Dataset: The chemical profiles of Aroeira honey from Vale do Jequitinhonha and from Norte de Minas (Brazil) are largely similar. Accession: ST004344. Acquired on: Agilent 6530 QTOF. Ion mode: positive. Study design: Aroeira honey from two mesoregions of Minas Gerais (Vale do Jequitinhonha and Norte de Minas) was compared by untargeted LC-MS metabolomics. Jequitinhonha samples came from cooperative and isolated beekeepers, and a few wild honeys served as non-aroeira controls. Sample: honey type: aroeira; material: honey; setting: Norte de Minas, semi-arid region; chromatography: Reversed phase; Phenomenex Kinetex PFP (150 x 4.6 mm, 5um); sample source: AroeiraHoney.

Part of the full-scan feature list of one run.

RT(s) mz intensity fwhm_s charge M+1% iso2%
532 681.220 1.6e3 4 1 55 -
532 623.077 1.4e3 4 - - -
532 148.990 1.4e3 5 - - -
532 501.048 1.4e3 4 - - -
532 401.075 1.3e3 4 - - -
532 407.139 1.3e3 5 - - -
532 105.044 1.2e3 10 - - -
532 487.020 1.2e3 5 - - -
532 523.031 1.2e3 3 - - -
532 243.003 1.2e3 6 - - -
532 284.999 1.1e3 6 - - -
532 225.000 1.0e3 6 - - -
533 425.053 4.1e3 5 1 21 -
533 118.980 3.7e3 6 - - -
533 205.031 3.3e3 6 - - -
533 159.042 3.2e3 5 - - -
533 389.172 3.2e3 6 - - -
533 156.033 3.1e3 4 - - -
533 373.183 2.9e3 4 1 33 -
533 315.155 2.4e3 14 - - -
533 254.951 2.4e3 7 - - -
533 234.032 2.3e3 6 - - -
533 297.240 2.1e3 20 - - -
533 105.038 2.1e3 5 - - -
533 431.069 2.0e3 5 - - -
533 253.029 1.8e3 7 - - -
533 287.114 1.8e3 4 - - -
533 449.076 1.7e3 5 - - -
533 223.003 1.7e3 7 - - -
533 143.047 1.5e3 5 - - -
533 363.079 1.2e3 6 - - -
533 119.050 1.2e3 10 - - -
533 240.978 1.2e3 10 - - -
533 583.133 1.1e3 5 - - -
533 140.046 1.1e3 3 - - -
533 805.129 1.1e3 4 - - -
533 483.031 9.7e2 3 - - -
533 264.980 3.0e3 6 - - -
533 393.300 1.6e3 6 - - -
533 207.033 1.4e3 17 - - -
